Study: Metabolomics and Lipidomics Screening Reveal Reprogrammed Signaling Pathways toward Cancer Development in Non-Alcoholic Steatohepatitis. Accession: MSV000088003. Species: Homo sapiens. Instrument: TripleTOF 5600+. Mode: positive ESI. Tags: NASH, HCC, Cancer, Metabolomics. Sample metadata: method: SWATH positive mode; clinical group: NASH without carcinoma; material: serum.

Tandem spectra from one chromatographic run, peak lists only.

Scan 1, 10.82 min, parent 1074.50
1053.579:100 1071.052:55 1054.588:50 1060.280:40 1053.392:29 1054.975:28 1070.333:26 1055.624:26 1051.090:25 1071.529:24 1070.447:24 1052.301:24 1054.226:23 1051.607:23 1055.092:23 1067.071:22 1057.323:22 1068.335:22 1057.644:21 1056.079:21 1063.078:21 1048.645:20 1072.492:19 1068.563:19 1050.802:19 1062.872:19 1051.343:19 1053.194:19

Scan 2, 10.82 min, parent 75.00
59.050:100 69.045:23 61.032:14 71.066:11 53.005:10 60.080:10 51.025:6 60.057:6 58.064:5 70.064:5 53.039:5 53.998:5 56.051:4

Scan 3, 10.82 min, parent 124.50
118.086:100 58.065:76 70.066:40 59.050:33 59.074:26 65.039:25 73.065:20 122.091:19 120.081:18 93.057:17 84.046:17 121.029:17 67.049:15 84.083:14 77.039:14 51.024:11 86.097:11 72.081:11 56.050:11 109.069:11 61.039:9 81.070:9 55.020:9 84.960:8 58.027:7 116.066:7 121.071:7 80.051:6

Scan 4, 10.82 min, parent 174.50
149.023:100 162.113:65 107.050:54 107.085:51 120.080:45 163.044:40 105.068:40 93.055:39 163.119:38 135.044:37 135.103:37 131.080:36 170.095:35 117.063:35 151.111:34 77.037:33 73.065:32 130.077:32 156.079:30 91.054:29 103.054:28 115.053:25 92.044:25 84.960:25 129.076:25 70.063:25 163.080:24 144.083:23

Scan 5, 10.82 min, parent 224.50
145.064:100 203.060:71 205.156:71 149.022:68 165.055:32 125.015:28 181.083:26 159.067:26 220.185:26 115.052:24 188.071:23 146.062:22 91.051:20 129.065:19 121.063:18 217.105:18 158.026:17 73.064:16 222.113:16 147.081:16 219.174:16 122.062:15 206.162:15 207.167:15 77.037:15 213.173:14 118.064:13 173.081:12

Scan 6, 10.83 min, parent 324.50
312.216:100 310.200:35 85.028:32 315.138:23 313.217:22 301.134:22 300.212:21 311.205:19 301.222:13 255.110:12 283.101:12 308.194:12 270.135:12 253.143:12 201.049:11 269.130:11 309.160:10 191.072:10 123.116:10 303.174:9 295.227:9 313.160:9 227.118:8 312.146:8 112.895:8 305.076:7 305.150:7 273.126:7

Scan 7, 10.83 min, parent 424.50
416.355:100 417.355:30 411.167:18 185.114:17 221.085:16 369.125:16 207.033:16 413.290:16 409.182:16 295.100:15 133.087:15 415.274:14 410.123:14 385.152:13 407.254:12 409.261:11 149.020:11 420.316:11 403.177:11 401.110:11 112.894:11 296.103:10 402.229:10 239.156:10 419.145:10 99.040:10 415.162:9 414.299:9

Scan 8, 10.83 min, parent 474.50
341.016:100 445.118:70 429.086:54 221.084:45 147.065:40 369.118:39 446.113:36 207.034:32 445.259:30 430.084:30 281.052:26 447.121:26 375.249:26 209.118:24 295.100:24 342.013:22 385.233:21 462.165:21 315.235:20 465.270:20 343.018:19 459.325:19 223.083:18 305.921:18 431.086:17 453.187:17 455.199:17 376.251:17

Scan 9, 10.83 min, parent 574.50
570.314:100 470.266:62 571.315:39 510.288:31 343.165:28 345.179:28 344.171:23 559.474:22 569.258:19 572.322:18 562.353:15 557.455:15 468.255:13 553.265:12 561.497:11 471.263:10 557.257:10 555.261:10 561.401:10 560.317:10 511.292:10 412.323:9 568.296:9 394.319:9 557.120:8 560.484:8 552.307:8 469.261:8

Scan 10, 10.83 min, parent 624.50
610.181:100 355.069:91 611.182:85 619.483:61 430.295:47 612.187:40 620.490:26 356.071:24 617.480:23 221.083:22 281.052:20 620.387:19 357.068:19 412.284:18 431.299:18 613.303:18 613.177:17 617.334:17 615.448:15 609.325:12 400.986:12 267.001:11 618.471:11 615.309:10 614.179:10 615.265:10 616.460:10 614.317:9

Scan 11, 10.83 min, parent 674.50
665.290:100 659.327:80 652.246:71 341.015:69 480.278:68 429.086:65 662.283:54 669.313:52 658.330:50 657.309:46 655.297:42 657.225:40 633.360:39 337.251:33 664.427:32 462.277:32 654.304:32 430.097:31 661.343:30 660.405:30 431.092:29 356.069:28 221.088:28 651.426:28 204.086:27 663.395:26 343.015:26 355.066:25

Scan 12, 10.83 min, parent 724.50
701.353:100 715.381:92 708.413:89 715.293:78 713.304:67 705.385:62 711.347:54 713.396:49 706.435:44 717.367:43 702.383:42 715.601:40 651.269:38 714.405:38 625.137:38 707.347:36 705.197:31 608.140:31 707.441:31 704.382:31 177.086:29 709.462:29 691.385:29 722.250:27 699.277:26 702.324:24

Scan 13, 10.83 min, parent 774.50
414.301:100 760.221:66 759.224:60 753.330:57 415.305:56 758.219:49 765.346:49 503.098:48 757.355:43 752.319:39 432.322:37 763.275:35 770.423:33 766.454:31 763.502:30 759.396:30 281.053:28 772.341:27 767.409:26 769.447:25 433.316:25 759.572:25 752.521:25 289.151:24 735.435:24 772.393:23 762.206:23 770.498:23

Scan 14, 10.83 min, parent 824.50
817.420:100 808.341:72 802.363:58 808.846:55 809.343:51 810.353:50 811.386:48 815.412:46 758.421:45 806.415:43 813.400:41 821.376:36 821.550:35 806.593:34 818.429:33 803.383:32 807.339:32 791.162:29 805.345:28 801.393:27 816.390:25 812.537:25 801.521:23

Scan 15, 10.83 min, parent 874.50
861.449:100 863.456:55 852.488:38 868.341:36 859.433:35 862.449:34 865.370:31 857.546:31 853.536:27 850.385:25 868.499:22 861.506:22 863.323:22 855.783:22 856.593:20 866.520:20 867.142:20 860.190:20 869.526:19 806.378:18 662.431:16 760.367:16 870.514:16 863.710:15 858.349:15 854.281:15

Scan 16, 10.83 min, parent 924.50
905.464:100 906.484:43 918.567:40 921.500:34 922.479:31 904.480:28 918.370:21 913.411:19 907.483:19 902.391:18 893.576:18 921.399:17 908.459:17 919.563:16 903.505:16 908.251:15 906.384:15 908.856:15 922.250:14 907.255:13 906.941:13 907.196:13 919.487:13

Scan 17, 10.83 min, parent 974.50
951.497:100 972.595:94 965.526:80 964.453:40 967.036:40 963.487:36 966.519:34 960.396:34 954.513:29 968.463:28 970.522:27 952.370:26 950.524:26 954.187:26 972.383:26 958.257:25 954.110:24 960.113:24 960.481:24 954.761:24 964.522:23 958.569:22

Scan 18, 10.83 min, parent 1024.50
1009.551:100 1016.636:51 1010.562:47 1021.575:44 1017.631:43 1007.604:39 1022.751:36 1010.878:36 1013.840:31 1021.935:31 1017.430:28 1013.672:26 1018.628:25 1022.560:25 1020.039:23 1022.346:23 1018.123:23 1009.416:23 1006.992:23 1003.983:23 1004.261:23 1019.543:22 1008.269:22 1015.282:21 1019.635:21 1018.322:21 1014.108:21 1008.710:21

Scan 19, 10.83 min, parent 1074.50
1053.585:100 1054.574:86 1051.542:69 1070.609:46 1072.170:46 1061.296:46 1055.569:44 1072.864:43 1061.620:40 1063.771:39 1062.231:37 1060.153:37 1070.980:34 1056.612:34 1056.845:34 1057.486:32 1072.466:32 1065.337:31 1069.083:31 1058.324:31 1068.866:29 1051.080:29 1057.673:29 1062.751:28 1059.399:27 1069.613:26 1068.532:26 1066.601:26

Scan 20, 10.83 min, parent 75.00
59.049:100 69.044:20 60.080:17 60.049:13 61.040:13 67.053:13 53.036:11 70.061:8 53.002:7 56.050:6 72.081:6 57.053:4

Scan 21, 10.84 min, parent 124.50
118.086:100 58.065:71 70.065:35 59.049:30 65.039:28 59.073:20 91.056:20 72.080:19 73.066:18 115.054:18 121.030:16 114.090:16 122.094:13 86.097:13 117.073:12 93.068:11 116.070:10 77.040:10 85.051:9 108.081:9 69.072:8 81.069:8 84.960:7 84.042:7 83.058:7 80.053:7 68.049:7 109.078:7

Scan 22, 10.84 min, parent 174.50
149.023:100 162.112:94 135.043:50 120.081:34 146.074:34 163.036:32 77.037:32 84.958:31 135.099:26 171.150:24 133.030:24 159.072:24 158.157:24 107.047:23 155.097:22 103.044:22 93.063:21 105.069:21 157.093:21 133.099:21 169.092:21 121.095:21 121.027:21 115.053:20 163.127:20 147.105:20 161.094:19 73.063:19

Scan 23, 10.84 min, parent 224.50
203.060:100 145.063:65 149.023:62 205.157:50 125.013:39 159.066:39 146.065:26 73.064:21 217.104:20 165.053:19 129.068:18 91.054:18 220.180:17 219.175:16 177.057:15 115.055:14 133.098:14 111.114:13 79.054:13 93.067:12 207.160:12 121.065:12 204.067:12 69.071:12 173.082:12 77.037:11 222.124:11 140.999:11

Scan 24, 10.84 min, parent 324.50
312.218:100 310.202:69 85.029:54 313.220:25 315.131:24 301.141:20 112.895:19 317.116:17 311.204:16 266.161:16 95.086:16 300.221:16 210.084:15 308.261:14 305.099:13 197.930:13 123.118:13 309.220:12 301.230:11 253.146:11 183.106:11 215.122:11 255.113:11 209.109:10 269.139:10 205.091:9 159.090:9 111.117:9

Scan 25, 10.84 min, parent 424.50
416.351:100 221.082:32 112.893:25 401.158:25 149.023:22 295.097:20 114.893:18 207.035:18 412.086:17 415.242:17 181.090:16 413.160:16 341.027:15 420.244:15 369.120:15 417.360:14 410.188:14 385.167:13 296.098:13 413.259:13 133.084:12 73.044:12 415.279:12 407.171:12 281.043:12 251.178:12 417.254:11 412.284:11

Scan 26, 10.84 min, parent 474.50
445.123:100 341.016:77 429.091:44 459.189:38 369.124:35 221.084:32 446.124:31 209.119:26 342.018:25 295.102:24 147.064:24 463.272:22 207.033:22 447.123:22 430.092:20 460.240:19 281.052:19 464.280:18 445.267:18 223.079:16 462.155:16 457.302:16 325.214:15 460.178:15 469.235:15 462.288:15 112.896:14 452.245:14

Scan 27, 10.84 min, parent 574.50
570.307:100 470.264:60 571.303:52 345.176:34 343.159:29 344.165:28 510.290:21 559.472:19 572.301:17 471.271:15 389.126:15 561.479:15 557.260:14 569.294:12 560.296:12 469.262:12 412.319:11 555.247:11 563.339:11 553.280:10 468.245:10 562.508:8 565.313:7 561.366:7 557.473:7 551.204:7 569.854:7 568.307:7

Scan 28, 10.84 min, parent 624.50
610.183:100 619.490:80 355.071:78 611.182:69 617.463:65 612.176:44 613.184:35 620.497:32 430.295:27 221.084:25 615.444:25 613.403:24 356.068:21 617.337:18 615.304:18 357.066:17 608.314:17 281.047:16 412.283:16 618.464:15 612.366:13 622.332:13 609.267:13 614.286:12 266.997:12 601.471:12 618.329:11 608.267:11

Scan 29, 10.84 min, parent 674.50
480.274:100 657.237:92 657.353:86 669.336:85 429.089:76 653.306:70 341.021:69 462.254:62 667.362:57 655.360:54 355.069:52 663.412:49 481.278:48 431.077:47 488.295:45 664.395:45 671.336:43 665.370:43 652.375:43 468.253:39 664.298:39 204.086:39 655.293:39 658.325:39 665.285:37 662.315:35 635.316:34 666.290:31

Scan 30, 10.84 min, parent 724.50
701.367:100 718.399:86 708.440:86 704.362:79 518.231:77 702.234:72 703.256:71 691.405:70 713.311:69 717.372:65 711.354:64 706.395:57 703.395:57 715.323:50 709.208:50 705.122:50 531.320:49 521.228:46 608.140:43 705.284:43 712.326:43 712.473:43 705.370:43 704.455:43 112.891:40 625.151:40 708.395:39 707.427:39
